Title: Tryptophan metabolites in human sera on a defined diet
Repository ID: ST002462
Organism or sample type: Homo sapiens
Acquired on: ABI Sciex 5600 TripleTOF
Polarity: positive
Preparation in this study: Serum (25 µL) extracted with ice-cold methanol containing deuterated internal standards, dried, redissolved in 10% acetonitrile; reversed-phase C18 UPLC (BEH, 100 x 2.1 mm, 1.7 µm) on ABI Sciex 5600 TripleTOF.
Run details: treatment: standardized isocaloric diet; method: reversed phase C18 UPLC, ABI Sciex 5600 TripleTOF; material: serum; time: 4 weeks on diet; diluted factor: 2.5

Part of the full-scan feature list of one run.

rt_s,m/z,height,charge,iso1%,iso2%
193,215.039,7.0e1,-,-,-
193,131.962,6.2e1,-,-,-
196,197.149,5.4e2,-,-,-
196,141.105,2.4e2,-,-,-
196,97.073,1.2e2,-,-,-
196,147.128,1.0e2,-,-,-
196,123.091,9.4e1,-,-,-
196,102.963,6.9e1,-,-,-
198,213.148,1.1e3,-,-,-
198,236.968,4.8e2,-,-,-
198,195.140,3.4e2,-,-,-
198,279.125,3.3e2,-,-,-
198,167.934,2.9e2,-,-,-
198,309.880,2.6e2,-,-,-
198,270.311,2.2e2,-,-,-
198,229.053,2.1e2,-,-,-
198,297.294,2.0e2,-,-,-
198,355.115,1.8e2,-,-,-
198,161.987,1.8e2,-,-,-
198,163.092,1.7e2,-,-,-
198,372.149,1.5e2,-,-,-
198,153.071,1.4e2,-,-,-
198,245.881,1.3e2,-,-,-
198,198.133,1.3e2,-,-,-
198,102.022,1.2e2,-,-,-
198,381.327,1.2e2,-,-,-
198,184.905,1.1e2,-,-,-
198,125.998,1.1e2,-,-,-
198,103.966,1.0e2,-,-,-
198,174.130,1.0e2,-,-,-
198,221.139,1.0e2,-,-,-
198,102.063,9.4e1,-,-,-
198,167.050,8.8e1,-,-,-
198,155.018,6.7e1,-,-,-
200,207.134,1.2e3,-,-,-
200,139.089,4.4e2,-,-,-
200,143.131,4.2e2,-,-,-
200,157.100,2.5e2,-,-,-
200,171.167,1.8e2,-,-,-
200,86.066,1.3e2,-,-,-
200,322.910,1.1e2,-,-,-
200,128.119,1.1e2,-,-,-
200,230.973,9.2e1,-,-,-
200,152.086,7.6e1,-,-,-
200,199.191,7.4e1,-,-,-
203,210.946,1.2e3,1,8,-
203,89.947,1.2e3,-,-,-
203,195.935,5.7e2,-,-,-
203,464.494,4.2e2,-,-,-
203,129.081,3.9e2,-,-,-
203,225.282,3.3e2,-,-,-
203,91.061,2.8e2,-,-,-
203,136.935,2.8e2,-,-,-
203,202.971,2.5e2,-,-,-
203,150.143,2.4e2,-,-,-
203,131.980,2.4e2,-,-,-
203,197.939,2.4e2,-,-,-
203,232.932,2.3e2,-,-,-
203,275.921,2.3e2,-,-,-
203,384.352,2.3e2,-,-,-
203,369.365,2.2e2,-,-,-
203,227.965,2.2e2,-,-,-
203,288.934,2.1e2,-,-,-
203,171.015,2.0e2,-,-,-
203,262.888,2.0e2,-,-,-
203,383.340,1.8e2,-,-,-
203,110.970,1.8e2,-,-,-
203,212.998,1.7e2,-,-,-
203,125.975,1.7e2,-,-,-
203,373.142,1.6e2,-,-,-
203,144.079,1.5e2,-,-,-
203,87.950,1.5e2,-,-,-
203,154.102,1.4e2,-,-,-
203,90.514,1.4e2,-,-,-
203,221.179,1.2e2,-,-,-
203,217.885,1.2e2,-,-,-
203,129.983,1.2e2,-,-,-
203,113.115,1.2e2,-,-,-
203,115.950,1.0e2,-,-,-
203,111.973,9.8e1,-,-,-
203,107.095,9.6e1,-,-,-
203,258.128,9.3e1,-,-,-
205,158.134,7.8e2,-,-,-
205,170.099,5.2e2,-,-,-
205,177.967,3.2e2,-,-,-
205,114.102,2.4e2,-,-,-
205,101.068,2.4e2,-,-,-
205,270.921,2.1e2,-,-,-
205,83.055,1.6e2,-,-,-
205,171.099,1.6e2,-,-,-
205,169.067,1.4e2,-,-,-
205,95.093,1.3e2,-,-,-
205,153.105,7.9e1,-,-,-
205,215.996,7.6e1,-,-,-
205,172.011,7.3e1,-,-,-
207,169.115,5.6e2,-,-,-
207,154.138,1.2e2,-,-,-
207,115.096,1.2e2,-,-,-
207,197.115,1.1e2,-,-,-
209,234.116,1.1e2,-,-,-
